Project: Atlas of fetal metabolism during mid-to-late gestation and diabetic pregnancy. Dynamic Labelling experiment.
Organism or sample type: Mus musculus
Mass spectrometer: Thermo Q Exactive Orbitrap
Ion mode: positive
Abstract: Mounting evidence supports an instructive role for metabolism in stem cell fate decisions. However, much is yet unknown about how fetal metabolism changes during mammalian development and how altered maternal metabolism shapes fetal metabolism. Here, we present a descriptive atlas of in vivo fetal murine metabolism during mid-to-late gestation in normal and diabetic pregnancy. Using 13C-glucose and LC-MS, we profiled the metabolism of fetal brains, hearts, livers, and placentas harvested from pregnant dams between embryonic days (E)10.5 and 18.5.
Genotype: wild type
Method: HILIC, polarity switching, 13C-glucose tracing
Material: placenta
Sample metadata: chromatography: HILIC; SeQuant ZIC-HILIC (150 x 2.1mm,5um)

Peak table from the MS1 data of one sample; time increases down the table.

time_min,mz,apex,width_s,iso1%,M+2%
23.94,413.012,1.2e4,55,21,69
23.94,530.407,1.9e3,34,-,-
24.00,369.022,5.9e4,58,20,-
24.00,208.934,2.3e3,65,-,-
24.00,233.189,2.2e3,27,-,-
24.00,327.336,2.1e3,27,-,-
24.06,928.753,2.1e3,20,-,-
24.06,177.127,1.9e3,21,-,-
24.11,482.403,2.6e3,134,-,-
24.17,174.149,3.5e3,75,-,-
24.17,108.045,1.8e3,45,-,-
24.17,232.117,1.7e3,34,-,-
24.23,355.367,3.3e3,120,-,-
24.23,242.284,2.4e3,21,-,-
24.23,155.154,1.9e3,27,-,-
24.29,134.072,2.5e3,55,-,-
24.34,113.111,2.6e3,93,-,-
24.40,132.065,2.0e3,34,-,-
24.40,282.221,1.9e3,24,-,-
24.46,126.102,2.0e3,41,-,-
24.51,240.170,2.3e3,55,-,-
24.57,95.086,7.0e4,55,-,-
24.57,112.108,3.0e4,48,-,-
24.57,141.138,3.5e3,199,-,-
24.63,314.178,3.8e3,268,-,-
24.63,103.956,2.3e3,21,-,-
24.68,446.425,4.3e3,155,-,-
24.68,112.100,3.5e3,17,-,-
24.68,234.911,2.4e3,35,-,-
24.68,319.283,2.1e3,51,-,-
24.74,126.055,2.7e3,31,-,-
24.74,166.086,2.5e3,55,-,-
24.74,121.028,2.4e3,79,-,-
24.74,122.081,1.9e3,41,-,-
24.80,130.032,2.6e3,48,-,-
24.80,97.076,2.5e3,100,-,-
24.85,112.125,4.7e3,55,-,-
24.85,541.397,3.1e3,69,-,-
24.85,351.451,2.9e3,45,-,-
24.85,197.117,2.6e3,38,-,-
24.85,101.071,2.4e3,41,-,-
24.85,169.097,2.3e3,76,-,-
24.91,252.997,2.6e3,28,-,-
24.91,198.148,2.4e3,24,-,-
24.97,261.159,3.0e3,48,-,-
24.97,548.863,2.6e3,62,-,-
24.97,78.956,2.3e3,52,-,-
25.08,529.923,3.8e3,199,-,-
25.08,452.320,3.6e3,213,-,-
25.08,133.086,2.8e3,158,-,-
25.08,123.092,2.8e3,103,-,-
25.08,884.790,2.4e3,58,-,-
25.08,193.143,2.0e3,34,-,-
25.15,552.388,3.5e3,220,-,-
25.15,137.025,2.7e3,65,-,-
25.15,327.336,2.6e3,79,-,-
25.15,462.818,2.2e3,76,-,-
25.20,288.143,3.1e3,79,-,-
25.20,438.377,2.7e3,165,-,-
25.20,300.201,2.6e3,41,-,-
25.26,488.415,3.9e3,216,-,-
25.26,88.022,2.9e3,137,-,-
25.26,163.039,2.7e3,34,-,-
25.38,198.185,2.7e3,103,-,-
25.38,569.916,2.6e3,141,-,-
25.38,392.286,2.5e3,107,-,-
25.38,240.170,2.3e3,69,-,-
25.38,214.028,1.9e3,24,-,-
25.43,625.785,4.1e3,48,-,-
25.43,457.415,3.5e3,96,-,-
25.43,206.067,3.2e3,72,-,-
25.43,605.370,2.8e3,65,-,-
25.43,314.304,2.6e3,65,-,-
25.43,199.096,2.5e3,62,-,-
25.43,866.724,2.3e3,35,-,-
25.49,101.071,2.5e3,62,-,-
25.49,124.097,2.3e3,24,-,-
25.55,112.108,3.7e4,96,-,-
25.55,128.947,2.0e4,134,-,-
25.55,396.847,3.2e3,106,-,-
25.55,165.102,2.7e3,96,-,-
25.55,252.996,2.5e3,28,-,-
25.55,138.091,2.2e3,41,-,-
25.60,127.050,3.4e3,258,-,-
25.60,250.177,3.3e3,38,-,-
25.66,95.086,7.9e4,66,-,-
25.66,165.091,2.6e3,20,-,-
25.66,331.001,2.6e3,31,-,-
25.72,625.800,3.9e3,41,-,-
25.72,130.032,3.2e3,24,-,-
25.72,140.070,2.8e3,117,-,-
25.72,223.169,2.7e3,17,-,-
25.72,432.279,2.6e3,93,-,-
25.84,225.123,3.1e3,55,-,-
25.84,658.352,3.1e3,31,-,-
25.84,659.775,2.5e3,38,-,-
25.84,126.055,2.4e3,41,-,-
25.89,541.397,3.7e3,41,-,-
25.89,128.966,3.0e3,38,-,-
25.89,187.107,2.9e3,41,-,-
25.95,230.247,2.1e4,41,-,-
25.95,762.763,4.2e3,79,-,-
25.95,848.716,3.8e3,17,-,-
25.95,225.184,3.0e3,34,-,-
25.95,123.964,2.8e3,17,-,-
25.95,112.051,2.8e3,93,-,-
25.95,249.184,2.4e3,27,-,-
25.95,689.772,2.2e3,21,-,-
26.00,718.799,3.1e3,17,-,-
26.00,188.175,2.9e3,31,-,-
26.00,526.430,2.7e3,21,-,-
26.00,112.017,2.4e3,48,-,-
26.06,112.124,5.4e3,31,-,-
26.06,103.956,2.4e3,31,-,-
26.12,128.937,5.2e3,58,-,-
26.12,700.765,3.6e3,24,-,-
26.12,406.221,3.6e3,52,-,-
26.12,200.200,3.0e3,38,-,-
26.12,144.081,2.4e3,41,-,-
26.12,183.137,2.1e3,20,-,-
26.18,112.100,6.0e3,55,-,-
26.18,572.803,4.0e3,20,-,-
26.18,72.045,3.2e3,41,-,-
26.18,241.216,3.0e3,27,-,-
26.18,123.092,3.0e3,45,-,-
26.18,110.105,2.8e3,34,-,-
26.23,112.125,5.0e3,48,-,-
26.23,174.148,2.6e3,38,-,-
26.23,149.096,2.3e3,24,-,-
26.29,138.091,3.4e3,27,-,-
26.29,463.952,2.7e3,41,-,-
26.35,95.086,7.7e4,62,-,-
26.35,112.108,3.8e4,127,-,-
26.35,126.066,2.5e3,62,-,-
26.40,181.097,4.0e3,79,-,-
26.40,88.040,3.3e3,65,-,-
26.40,187.107,2.6e3,28,-,-
26.40,158.190,2.6e3,21,-,-
26.46,866.757,4.0e3,76,-,-
26.46,445.118,3.2e3,27,-,-
26.46,888.738,3.2e3,62,-,-
26.46,990.756,2.5e3,41,-,-
26.52,793.765,3.3e3,44,-,-
26.52,163.039,3.1e3,66,-,-
26.52,392.286,3.1e3,48,-,-
26.58,950.736,3.6e3,89,-,-
26.58,771.782,3.2e3,52,-,-
26.58,815.745,3.1e3,83,-,-
26.63,202.216,8.5e3,31,-,-
26.63,212.084,7.3e3,175,-,-
26.63,171.101,4.4e3,69,-,-
26.63,824.764,4.2e3,79,-,-
26.63,150.112,3.5e3,200,-,-
26.63,396.847,3.4e3,55,-,-
26.63,261.159,3.2e3,93,-,-
26.63,112.051,3.0e3,45,-,-
26.63,526.430,2.9e3,17,-,-
26.63,258.242,2.6e3,193,-,-
26.69,128.948,4.3e4,97,-,-
26.69,813.773,3.9e3,86,-,-
26.69,214.028,3.2e3,42,-,-
26.69,140.070,3.1e3,86,-,-
26.69,432.279,2.9e3,41,-,-
26.75,910.718,3.9e3,45,-,-
26.75,130.065,3.6e3,148,-,-
26.75,129.127,2.9e3,128,-,-
26.75,87.044,2.6e3,38,-,-
26.75,249.185,2.5e3,28,-,-
26.75,275.257,2.1e3,24,-,-
26.81,144.081,3.8e3,21,-,-
26.81,835.754,3.2e3,72,-,-
26.81,393.285,2.8e3,42,-,-
26.81,120.056,2.4e3,38,-,-
26.86,304.299,4.9e3,41,-,-
26.86,154.053,2.3e3,25,-,-
26.93,179.106,3.9e3,58,-,-
26.93,623.828,3.1e3,38,-,-
26.93,141.138,2.9e3,52,-,-
26.98,707.809,2.8e3,21,-,-
26.98,225.184,2.8e3,48,-,-
27.09,315.252,3.9e3,31,-,-
27.09,529.923,3.1e3,34,-,-
27.09,165.102,2.9e3,45,-,-
27.09,241.216,2.4e3,21,-,-
27.15,212.084,8.0e3,24,-,-
27.15,711.753,4.3e3,62,-,-
27.15,665.818,3.0e3,59,-,-
27.21,121.028,3.3e3,151,-,-
27.21,206.066,3.1e3,31,-,-
27.21,280.162,2.9e3,48,-,-
27.21,406.221,2.1e3,24,-,-
27.26,685.779,3.8e3,34,-,-
27.26,990.754,2.9e3,51,-,-
27.38,212.105,7.2e3,48,-,-
27.38,194.098,4.2e3,230,-,-
27.38,129.070,3.2e3,52,-,-
27.38,612.788,3.0e3,14,-,-
27.38,169.089,2.6e3,21,-,-
27.38,96.064,2.4e3,27,-,-
27.44,128.964,5.6e3,38,-,-
27.44,793.765,3.6e3,17,-,-
27.44,163.039,2.8e3,17,-,-
27.50,950.736,3.3e3,27,-,-
27.50,762.764,3.2e3,14,-,-
27.50,214.028,2.5e3,28,-,-
27.61,144.081,3.0e3,28,-,-
27.67,425.867,3.5e3,38,-,-
